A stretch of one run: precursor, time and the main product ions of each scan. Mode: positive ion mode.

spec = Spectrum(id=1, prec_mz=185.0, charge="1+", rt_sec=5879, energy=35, peakList=[
    (140.8,999),
    (143.8,809)
])

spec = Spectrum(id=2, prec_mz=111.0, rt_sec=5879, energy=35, peakList=[
    (90.3,999),
    (99.3,101),
    (110.8,326)
])

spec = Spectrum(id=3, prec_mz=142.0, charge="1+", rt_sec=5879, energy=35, peakList=[
    (97.9,185),
    (121.5,14),
    (141.8,999)
])

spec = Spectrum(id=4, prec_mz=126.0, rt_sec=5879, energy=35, peakList=[
    (84.7,999),
    (105.5,65),
    (107.9,49),
    (125.8,758)
])

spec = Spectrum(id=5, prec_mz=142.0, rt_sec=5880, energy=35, peakList=[
    (97.9,183),
    (121.5,12),
    (141.8,999)
])

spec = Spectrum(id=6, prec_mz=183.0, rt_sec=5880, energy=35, peakList=[
    (141.8,999)
])

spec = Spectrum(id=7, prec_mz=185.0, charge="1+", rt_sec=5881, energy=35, peakList=[
    (140.9,999),
    (143.7,870)
])

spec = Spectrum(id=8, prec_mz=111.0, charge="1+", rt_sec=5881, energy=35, peakList=[
    (90.2,999),
    (99.3,126),
    (110.7,484)
])

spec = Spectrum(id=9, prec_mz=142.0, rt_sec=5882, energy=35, peakList=[
    (97.8,170),
    (113.9,8),
    (141.8,999)
])

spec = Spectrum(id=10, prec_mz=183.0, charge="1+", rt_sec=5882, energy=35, peakList=[
    (141.8,999)
])

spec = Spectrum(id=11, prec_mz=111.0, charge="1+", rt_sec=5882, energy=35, peakList=[
    (90.2,999),
    (99.4,131),
    (110.8,435)
])

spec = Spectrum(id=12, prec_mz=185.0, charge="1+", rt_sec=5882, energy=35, peakList=[
    (140.8,999),
    (143.7,873),
    (166.9,43),
    (184.8,54)
])

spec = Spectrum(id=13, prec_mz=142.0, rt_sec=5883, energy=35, peakList=[
    (97.8,208),
    (113.9,11),
    (121.4,12),
    (141.8,999)
])

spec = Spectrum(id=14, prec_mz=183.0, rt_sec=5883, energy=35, peakList=[
    (141.8,999)
])

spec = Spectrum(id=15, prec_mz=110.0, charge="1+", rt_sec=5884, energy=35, peakList=[
    (89.7,330),
    (90.3,999),
    (99.2,207)
])

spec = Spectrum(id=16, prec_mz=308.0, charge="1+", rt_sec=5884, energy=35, peakList=[
    (201.9,141),
    (208.0,56),
    (243.9,552),
    (245.1,74),
    (265.8,367),
    (267.0,53),
    (279.9,945),
    (290.0,80),
    (307.9,999)
])

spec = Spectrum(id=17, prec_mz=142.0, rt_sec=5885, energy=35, peakList=[
    (97.8,180),
    (114.0,8),
    (141.9,999)
])

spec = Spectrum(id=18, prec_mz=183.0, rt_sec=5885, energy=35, peakList=[
    (141.8,999)
])

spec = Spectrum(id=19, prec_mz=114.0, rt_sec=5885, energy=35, peakList=[
    (93.3,342),
    (102.3,46),
    (113.7,999)
])

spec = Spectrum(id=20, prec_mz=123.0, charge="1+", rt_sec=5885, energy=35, peakList=[
    (80.9,6),
    (94.9,49),
    (113.8,130),
    (122.8,999)
])

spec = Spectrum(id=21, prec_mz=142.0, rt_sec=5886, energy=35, peakList=[
    (97.8,202),
    (113.9,12),
    (121.4,11),
    (141.8,999)
])

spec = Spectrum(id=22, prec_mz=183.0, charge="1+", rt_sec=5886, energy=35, peakList=[
    (141.9,999)
])

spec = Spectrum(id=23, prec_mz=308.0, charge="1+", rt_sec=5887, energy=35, peakList=[
    (201.9,129),
    (208.0,42),
    (208.9,38),
    (244.0,477),
    (245.1,40),
    (265.9,400),
    (266.9,43),
    (279.9,909),
    (290.1,69),
    (307.9,999)
])

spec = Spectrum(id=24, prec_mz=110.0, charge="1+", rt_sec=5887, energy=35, peakList=[
    (89.4,999),
    (98.2,78),
    (109.8,47)
])

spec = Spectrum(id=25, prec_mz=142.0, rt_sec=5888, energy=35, peakList=[
    (97.8,192),
    (113.8,10),
    (121.4,13),
    (141.8,999)
])

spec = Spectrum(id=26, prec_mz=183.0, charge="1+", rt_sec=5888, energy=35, peakList=[
    (141.8,999)
])

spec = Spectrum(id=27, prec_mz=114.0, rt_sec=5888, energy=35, peakList=[
    (93.3,322),
    (102.3,46),
    (113.7,999)
])

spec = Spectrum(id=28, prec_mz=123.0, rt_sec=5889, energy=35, peakList=[
    (94.9,47),
    (113.8,144),
    (122.8,999)
])

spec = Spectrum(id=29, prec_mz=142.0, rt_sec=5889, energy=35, peakList=[
    (97.8,187),
    (113.8,11),
    (121.5,13),
    (141.9,999)
])

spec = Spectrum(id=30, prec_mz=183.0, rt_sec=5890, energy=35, peakList=[
    (141.8,999)
])

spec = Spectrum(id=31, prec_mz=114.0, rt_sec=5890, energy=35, peakList=[
    (93.3,260),
    (102.3,31),
    (113.8,999)
])

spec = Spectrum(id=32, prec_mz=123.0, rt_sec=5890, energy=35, peakList=[
    (94.9,43),
    (102.1,9),
    (113.7,135),
    (122.8,999)
])

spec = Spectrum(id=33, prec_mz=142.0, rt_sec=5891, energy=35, peakList=[
    (97.8,241),
    (113.8,14),
    (121.5,15),
    (141.8,999)
])

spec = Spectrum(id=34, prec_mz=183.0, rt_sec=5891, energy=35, peakList=[
    (141.8,999)
])

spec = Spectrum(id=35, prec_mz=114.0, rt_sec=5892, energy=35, peakList=[
    (93.3,267),
    (102.2,36),
    (113.7,999)
])

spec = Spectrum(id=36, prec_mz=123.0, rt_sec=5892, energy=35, peakList=[
    (95.0,52),
    (113.8,141),
    (122.8,999)
])

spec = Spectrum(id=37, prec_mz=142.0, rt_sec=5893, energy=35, peakList=[
    (97.8,236),
    (113.8,17),
    (121.4,14),
    (124.0,11),
    (141.8,999)
])

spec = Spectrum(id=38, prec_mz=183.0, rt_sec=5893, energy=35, peakList=[
    (141.8,999)
])

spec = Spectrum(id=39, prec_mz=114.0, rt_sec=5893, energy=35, peakList=[
    (93.3,263),
    (102.2,40),
    (113.7,999)
])

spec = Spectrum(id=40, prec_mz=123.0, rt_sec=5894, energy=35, peakList=[
    (94.9,48),
    (113.8,140),
    (122.8,999)
])

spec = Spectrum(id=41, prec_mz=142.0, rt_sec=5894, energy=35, peakList=[
    (97.9,193),
    (113.8,13),
    (121.5,14),
    (141.8,999)
])

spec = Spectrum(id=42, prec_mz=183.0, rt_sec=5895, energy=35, peakList=[
    (141.8,999)
])

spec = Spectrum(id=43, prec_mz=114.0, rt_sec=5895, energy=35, peakList=[
    (93.3,258),
    (102.4,24),
    (104.6,12),
    (113.7,999)
])

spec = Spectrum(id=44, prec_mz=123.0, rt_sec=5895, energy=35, peakList=[
    (80.9,6),
    (94.9,58),
    (113.7,129),
    (122.8,999)
])

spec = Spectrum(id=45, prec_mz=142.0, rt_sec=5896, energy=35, peakList=[
    (97.9,243),
    (113.8,18),
    (121.4,14),
    (141.8,999)
])

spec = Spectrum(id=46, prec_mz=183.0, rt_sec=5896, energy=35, peakList=[
    (141.8,999)
])

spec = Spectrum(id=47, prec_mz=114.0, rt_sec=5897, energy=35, peakList=[
    (85.9,14),
    (93.4,225),
    (102.2,30),
    (113.8,999)
])

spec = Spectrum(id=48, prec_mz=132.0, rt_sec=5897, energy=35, peakList=[
    (85.9,65),
    (87.9,7),
    (90.0,3),
    (103.9,3),
    (111.1,20),
    (113.9,14),
    (131.8,999)
])

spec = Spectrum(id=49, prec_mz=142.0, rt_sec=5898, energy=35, peakList=[
    (97.8,188),
    (113.9,11),
    (121.5,13),
    (123.9,8),
    (141.8,999)
])

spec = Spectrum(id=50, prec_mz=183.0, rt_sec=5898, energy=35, peakList=[
    (141.8,999)
])

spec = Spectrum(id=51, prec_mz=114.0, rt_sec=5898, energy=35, peakList=[
    (85.8,17),
    (93.3,253),
    (102.2,33),
    (113.7,999)
])

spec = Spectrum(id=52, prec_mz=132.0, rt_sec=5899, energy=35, peakList=[
    (85.9,51),
    (87.9,8),
    (111.1,19),
    (114.0,11),
    (131.8,999)
])

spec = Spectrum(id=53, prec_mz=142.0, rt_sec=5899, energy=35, peakList=[
    (97.9,193),
    (113.8,14),
    (121.6,16),
    (124.0,8),
    (141.8,999)
])

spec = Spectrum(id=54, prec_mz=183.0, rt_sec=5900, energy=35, peakList=[
    (141.9,999)
])

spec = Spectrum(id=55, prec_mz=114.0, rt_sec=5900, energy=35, peakList=[
    (85.9,14),
    (93.3,248),
    (102.2,40),
    (104.7,17),
    (113.7,999)
])

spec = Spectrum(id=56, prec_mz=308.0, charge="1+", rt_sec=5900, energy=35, peakList=[
    (201.9,110),
    (208.0,55),
    (209.1,46),
    (244.0,554),
    (244.9,61),
    (265.8,397),
    (267.0,46),
    (279.9,969),
    (290.0,102),
    (307.9,999)
])

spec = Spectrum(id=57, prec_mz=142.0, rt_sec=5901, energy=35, peakList=[
    (97.8,170),
    (113.9,11),
    (121.4,14),
    (123.9,9),
    (141.9,999)
])

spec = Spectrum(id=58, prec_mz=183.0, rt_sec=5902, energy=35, peakList=[
    (141.8,999)
])

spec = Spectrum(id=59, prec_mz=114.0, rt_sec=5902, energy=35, peakList=[
    (85.9,17),
    (93.3,242),
    (102.2,34),
    (113.7,999)
])

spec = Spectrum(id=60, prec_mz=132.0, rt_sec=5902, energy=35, peakList=[
    (85.9,53),
    (111.1,18),
    (113.9,12),
    (131.8,999)
])

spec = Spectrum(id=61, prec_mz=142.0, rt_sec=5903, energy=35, peakList=[
    (97.8,193),
    (113.9,11),
    (121.5,18),
    (124.0,10),
    (141.8,999)
])

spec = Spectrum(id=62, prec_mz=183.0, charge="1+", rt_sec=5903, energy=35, peakList=[
    (141.8,999)
])

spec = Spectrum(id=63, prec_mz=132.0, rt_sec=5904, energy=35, peakList=[
    (85.9,51),
    (87.0,2),
    (87.9,6),
    (89.9,2),
    (113.8,10),
    (131.8,999)
])

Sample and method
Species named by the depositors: Solanum lycopersicum
MS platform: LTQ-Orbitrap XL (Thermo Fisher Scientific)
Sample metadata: tissue: fruit; isolate: KTP001; organism: Solanum lycopersicum
Data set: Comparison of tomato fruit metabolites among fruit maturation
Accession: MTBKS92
